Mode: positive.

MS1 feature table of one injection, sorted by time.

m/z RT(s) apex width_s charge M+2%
213.884 620 4.1e0 17 - -
293.877 621 1.3e1 21 - -
108.514 622 1.8e1 73 - -
189.922 622 1.0e1 8 - -
199.177 622 9.1e0 9 - -
211.430 622 7.1e0 15 - -
110.975 623 9.1e0 15 - -
124.960 624 1.7e1 24 - -
258.885 624 1.5e1 8 - -
126.965 624 1.4e1 24 - -
111.969 624 1.4e1 10 - -
295.883 624 1.1e1 13 - -
154.966 625 3.5e1 48 - -
182.960 625 3.3e1 28 - -
181.926 625 2.6e1 8 - -
155.003 625 1.2e1 23 - -
100.134 625 4.1e0 6 - -
149.932 626 2.1e1 20 - -
178.987 626 2.0e1 11 - -
102.007 626 1.4e1 9 - -
128.030 627 1.0e1 16 - -
245.877 628 3.1e1 8 - -
153.959 628 2.3e1 35 - -
297.075 628 2.1e1 12 - -
183.924 628 2.0e1 8 - -
244.884 628 1.2e1 14 - -
260.888 628 9.1e0 10 - -
100.090 630 7.1e0 6 - -
105.959 630 6.1e0 10 - -
184.923 631 2.7e1 50 - -
302.853 631 1.0e1 8 - -
185.922 632 2.9e1 14 - -
159.966 632 1.7e1 10 - -
110.978 632 8.7e0 12 - -
185.985 633 2.0e1 15 - -
389.774 633 6.1e0 10 - -
128.954 634 2.3e1 15 - -
291.883 634 1.5e1 27 - -
130.968 635 1.7e1 15 - -
186.921 635 1.6e1 7 - -
119.956 635 1.5e1 11 - -
293.886 635 1.3e1 13 - -
118.961 635 1.3e1 11 - -
171.144 635 7.1e0 9 - -
142.990 636 2.5e1 14 - -
109.967 636 1.5e1 47 - -
113.013 636 1.4e1 13 - -
158.003 636 1.4e1 27 - -
149.988 636 6.1e0 8 - -
101.068 637 2.0e1 14 - -
111.967 637 1.1e1 11 - -
146.956 637 1.0e1 7 - -
282.894 637 6.1e0 7 - -
181.926 638 1.8e1 5 - -
189.924 638 1.6e1 17 - -
110.955 638 1.1e1 5 - -
116.973 638 7.7e0 9 - -
140.948 639 3.1e1 7 - -
199.173 639 6.2e0 12 - -
156.991 641 1.2e1 21 - -
293.876 642 1.6e1 9 - -
106.910 642 9.1e0 6 - -
100.917 642 5.1e0 6 - -
111.517 643 1.6e1 8 - -
211.427 643 1.0e1 16 - -
149.933 644 2.2e1 9 - -
101.068 644 1.9e1 10 - -
185.987 644 1.5e1 12 - -
153.130 644 1.3e1 11 - -
239.888 644 9.1e0 6 - -
223.062 644 8.1e0 12 - -
133.930 645 1.0e1 6 - -
518.327 646 1.9e1 5 - -
128.032 646 7.0e0 5 - -
304.300 646 5.7e0 6 - -
100.924 646 4.6e0 7 - -
101.072 647 2.2e1 8 - -
156.965 647 1.0e1 11 - -
109.513 647 9.1e0 5 - -
100.406 647 7.5e0 6 - -
106.905 648 1.0e1 7 - -
157.999 650 1.4e1 14 - -
110.975 650 1.0e1 15 - -
100.644 650 5.1e0 8 - -
183.924 652 1.1e1 11 - -
126.960 652 9.9e0 10 - -
159.960 652 7.1e0 13 - -
100.224 653 7.1e0 6 - -
185.919 654 2.4e1 9 - -
189.923 654 1.5e1 15 - -
161.969 655 1.2e1 5 - -
146.957 655 1.0e1 17 - -
267.893 656 1.8e1 14 - -
252.852 656 1.4e1 9 - -
128.028 656 1.0e1 8 - -
118.961 656 7.6e0 8 - -
500.717 656 5.1e0 10 - -
108.961 657 2.1e1 8 - -
128.956 657 1.8e1 9 - -
250.859 657 1.4e1 4 - -
182.963 658 3.0e1 21 - -
153.958 658 2.0e1 19 - -
141.987 658 1.7e1 9 - -
109.514 658 7.7e0 9 - -
185.923 659 2.0e1 8 - -
101.097 659 9.1e0 10 - -
100.078 660 7.0e0 9 - -
241.879 661 3.2e1 22 - -
130.971 661 1.4e1 10 - -
106.517 661 7.1e0 17 - -
185.983 662 1.2e1 7 - -
281.045 662 9.2e0 6 - -
149.019 662 8.1e0 9 - -
299.068 663 6.1e0 12 - -
147.936 664 3.2e1 15 - -
100.956 665 2.6e1 6 - -
135.968 665 2.2e1 11 - -
153.955 665 1.9e1 7 - -
142.989 666 2.3e1 32 - -
149.933 666 2.0e1 15 - -
116.961 666 1.8e1 9 - -
156.987 666 1.6e1 14 - -
284.909 666 1.3e1 32 - -
272.881 666 1.1e1 8 - -
106.903 666 7.8e0 13 - -
108.904 666 7.1e0 16 - -
101.437 666 6.1e0 10 - -
119.956 667 1.7e1 13 - -
157.998 667 1.4e1 17 - -
103.959 667 1.2e1 8 - -
102.957 667 9.2e0 7 - -
128.952 668 1.8e1 24 - -
153.959 669 1.9e1 18 - -
112.516 669 1.5e1 18 - -
154.968 670 2.3e1 6 - -
413.782 670 5.1e0 6 - -
178.988 671 1.6e1 23 - -
130.965 671 1.2e1 18 - -
165.981 672 9.1e0 11 - -
106.908 672 7.1e0 11 - -
187.919 673 2.6e1 7 - -
391.283 673 1.9e1 26 - -
161.966 673 1.2e1 14 - -
100.188 673 7.5e0 6 - -
102.093 674 8.8e0 6 - -
109.513 674 7.1e0 9 - -
296.862 674 6.1e0 6 - -
245.880 675 2.1e1 9 - -
111.968 675 1.1e1 5 - -
140.953 677 3.3e1 8 - -
184.921 677 2.1e1 14 - -
154.965 677 1.9e1 10 - -
176.954 677 1.1e1 14 - -
126.962 677 1.0e1 13 - -
185.986 678 1.7e1 14 - -
108.961 678 1.4e1 26 - -
119.960 678 1.2e1 6 - -
156.991 680 1.7e1 6 - -
252.858 680 1.4e1 17 - -
113.012 680 1.3e1 9 - -
128.032 680 1.1e1 11 - -
100.576 680 4.6e0 9 - -
149.022 681 1.9e1 8 - -
133.930 681 1.1e1 13 - -
367.798 681 4.1e0 8 - -
125.962 682 1.8e1 10 - -
282.229 682 6.1e0 7 - -
103.960 683 1.4e1 12 - -
156.960 683 8.1e0 7 - -
146.958 683 8.1e0 9 - -
100.956 684 2.8e1 16 - -
147.938 685 2.9e1 14 - -
184.925 685 2.0e1 7 - -
126.968 685 6.7e0 8 - -
391.275 686 1.6e1 9 - -
103.966 686 9.3e0 14 - -
119.957 687 2.3e1 9 - -
135.969 687 2.2e1 13 - -
245.876 688 2.2e1 8 - -
183.924 688 1.6e1 8 - -
189.926 688 1.4e1 5 - -
118.959 688 8.1e0 9 - -
100.134 688 7.1e0 10 - -
300.871 688 7.1e0 8 - -
100.439 688 5.1e0 8 - -
187.921 689 2.9e1 11 - -
284.905 689 1.3e1 12 - -
100.070 689 1.1e1 16 - -
149.020 691 1.2e1 16 - -
144.964 691 1.1e1 9 - -
101.100 691 7.1e0 6 - -
313.900 692 1.0e1 12 - -
100.449 692 1.0e1 4 - -
158.006 692 9.4e0 11 - -
116.966 693 1.5e1 13 - -
111.518 694 3.1e1 10 - -
112.517 694 2.0e1 8 - -
256.905 694 1.0e1 5 - -
109.512 694 7.1e0 7 - -
149.931 695 2.2e1 9 - -
